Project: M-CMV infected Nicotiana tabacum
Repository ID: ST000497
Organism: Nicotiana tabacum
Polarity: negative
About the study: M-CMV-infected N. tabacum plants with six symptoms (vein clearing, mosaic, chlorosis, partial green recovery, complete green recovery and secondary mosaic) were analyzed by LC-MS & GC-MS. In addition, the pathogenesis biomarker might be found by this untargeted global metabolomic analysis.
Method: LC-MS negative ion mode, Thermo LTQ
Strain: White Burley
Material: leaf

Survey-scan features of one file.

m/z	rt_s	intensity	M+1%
837.0	173	1.3e3	-
160.2	173	1.3e3	-
515.5	173	9.2e2	-
295.2	173	8.6e2	-
386.9	174	3.3e3	35
431.1	174	1.3e3	-
299.2	174	1.1e3	-
372.3	174	1.0e3	-
392.3	174	8.1e2	-
466.2	174	7.8e2	-
229.1	174	3.0e3	-
474.5	174	7.4e2	-
731.4	174	6.8e2	-
333.1	175	2.0e3	-
296.0	175	1.4e3	-
212.1	175	1.3e3	-
334.2	175	8.8e2	-
492.6	175	7.0e2	-
747.2	175	6.7e2	-
379.3	175	2.7e3	28
497.2	175	1.3e3	-
329.3	175	1.3e3	-
641.3	175	9.8e2	-
495.0	175	9.4e2	-
425.3	175	8.3e2	-
567.1	175	8.1e2	-
343.4	175	7.4e2	-
659.8	175	7.1e2	-
510.4	175	7.1e2	-
449.2	175	7.1e2	-
387.3	176	4.9e3	-
234.0	176	4.8e3	-
819.1	176	2.9e3	-
285.6	176	2.3e3	-
385.2	176	2.2e3	-
378.2	176	1.7e3	-
415.3	176	1.6e3	26
305.3	176	1.4e3	-
639.9	176	1.3e3	-
455.2	176	9.2e2	-
384.2	176	7.8e2	-
456.2	176	6.8e2	47
622.3	176	5.3e3	21
821.2	176	4.6e3	-
636.3	176	4.1e3	36
634.3	176	4.0e3	26
437.2	176	3.8e3	35
260.9	176	3.8e3	-
439.1	176	3.7e3	40
236.0	176	3.4e3	-
420.2	176	3.1e3	-
841.1	176	3.0e3	52
467.4	176	3.0e3	-
261.8	176	2.6e3	-
244.9	176	2.5e3	-
363.2	176	2.5e3	40
843.1	176	2.3e3	28
451.1	176	2.2e3	20
258.0	176	2.0e3	-
857.2	176	1.9e3	-
638.3	176	1.9e3	35
293.1	176	1.9e3	-
245.9	176	1.8e3	-
624.3	176	1.7e3	-
839.1	176	1.4e3	-
262.9	176	1.1e3	-
496.4	176	1.1e3	-
442.5	176	9.1e2	-
498.8	176	7.8e2	-
849.7	176	7.5e2	-
464.2	176	7.4e2	-
216.1	177	5.0e3	-
823.1	177	3.0e3	-
106.4	177	2.9e3	-
359.3	177	2.9e3	-
453.1	177	2.7e3	-
300.2	177	2.4e3	-
407.2	177	1.9e3	-
298.2	177	1.4e3	-
257.2	177	1.1e3	-
285.2	177	9.0e2	-
377.3	177	8.3e2	-
485.2	177	7.2e2	-
668.4	177	7.0e2	-
470.0	177	4.8e3	21
286.1	177	1.8e3	-
272.1	177	1.5e3	-
313.1	177	1.2e3	-
460.5	177	1.0e3	-
726.5	177	1.0e3	-
322.2	177	8.4e2	-
347.3	177	1.5e3	-
206.1	178	8.6e2	-
465.2	178	8.2e2	-
414.3	178	1.7e3	-
207.0	178	1.3e3	-
391.2	178	7.6e2	-
662.8	178	7.1e2	-
519.0	179	1.5e3	-
176.2	179	1.0e3	-
340.0	179	9.4e2	-
303.2	179	9.2e2	-
445.4	179	7.3e2	-
379.2	179	1.4e3	-
479.4	179	1.3e3	-
659.3	179	1.2e3	-
564.4	179	9.7e2	-
698.2	179	7.9e2	-
725.3	179	7.5e2	-
592.3	179	7.2e2	-
593.3	180	3.5e3	41
366.1	180	2.6e3	-
293.2	180	2.4e3	30
429.2	180	7.9e2	-
431.2	180	7.5e2	-
581.4	180	7.2e2	-
554.6	180	1.0e3	-
373.1	180	8.5e2	-
316.3	180	8.5e2	-
360.2	180	7.3e2	-
331.1	181	5.0e3	31
250.2	181	2.4e3	-
411.2	181	1.3e3	-
291.1	181	8.8e2	-
404.4	181	6.9e2	-
887.5	181	7.7e2	52
408.1	181	7.1e2	-
240.1	181	6.8e2	-
716.3	182	2.7e3	-
111.1	182	2.5e3	-
341.1	182	1.4e3	-
342.1	182	6.8e2	-
375.1	182	2.9e3	26
477.3	182	2.8e3	25
397.2	182	1.6e3	37
330.2	182	7.9e2	-
357.3	183	3.1e3	27
250.9	183	2.7e3	22
413.2	183	9.9e2	-
393.1	183	7.3e2	-
691.2	183	8.0e2	-
266.3	183	7.9e2	-
403.2	184	2.2e3	-
370.3	184	1.1e3	-
372.2	184	9.6e2	-
305.1	184	8.3e2	-
836.6	184	7.6e2	-
643.2	184	1.8e3	-
359.3	184	1.3e3	-
258.9	184	1.0e3	-
267.0	184	9.2e2	-
822.4	184	8.3e2	-
315.1	185	2.3e3	-
551.3	185	1.7e3	-
350.3	185	1.5e3	-
369.1	185	1.1e3	-
485.6	185	1.1e3	-
434.4	185	8.1e2	-
349.4	185	7.3e2	-
148.0	185	2.4e3	-
362.2	185	1.9e3	-
236.8	185	1.7e3	-
716.3	185	1.6e3	-
448.3	185	1.2e3	-
345.2	185	1.0e3	-
708.4	185	1.0e3	48
263.1	185	9.2e2	-
484.8	185	8.2e2	-
667.2	185	7.9e2	-
421.0	185	7.7e2	-
593.6	185	7.0e2	-
702.3	186	4.6e3	40
445.2	186	3.7e3	40
249.1	186	2.1e3	-
725.4	186	1.5e3	-
407.2	186	8.4e2	-
435.5	186	7.9e2	-
730.3	186	6.9e2	-
341.1	186	2.1e3	-
437.3	186	1.7e3	31
265.1	186	7.1e2	-
668.7	186	7.0e2	-
320.5	186	6.8e2	-
457.4	187	7.6e2	-
334.4	187	2.0e3	-
435.3	187	1.4e3	45
614.4	187	9.0e2	-
475.1	188	1.2e3	-
553.4	188	7.9e2	-
496.4	188	7.8e2	-
479.3	188	4.9e3	36
254.5	188	3.0e3	-
430.2	188	1.9e3	-
481.3	188	1.6e3	36
853.3	188	1.1e3	-
409.3	188	1.0e3	-
567.1	188	7.9e2	-
433.2	188	7.7e2	-
319.3	188	7.3e2	-
471.2	188	7.0e2	-
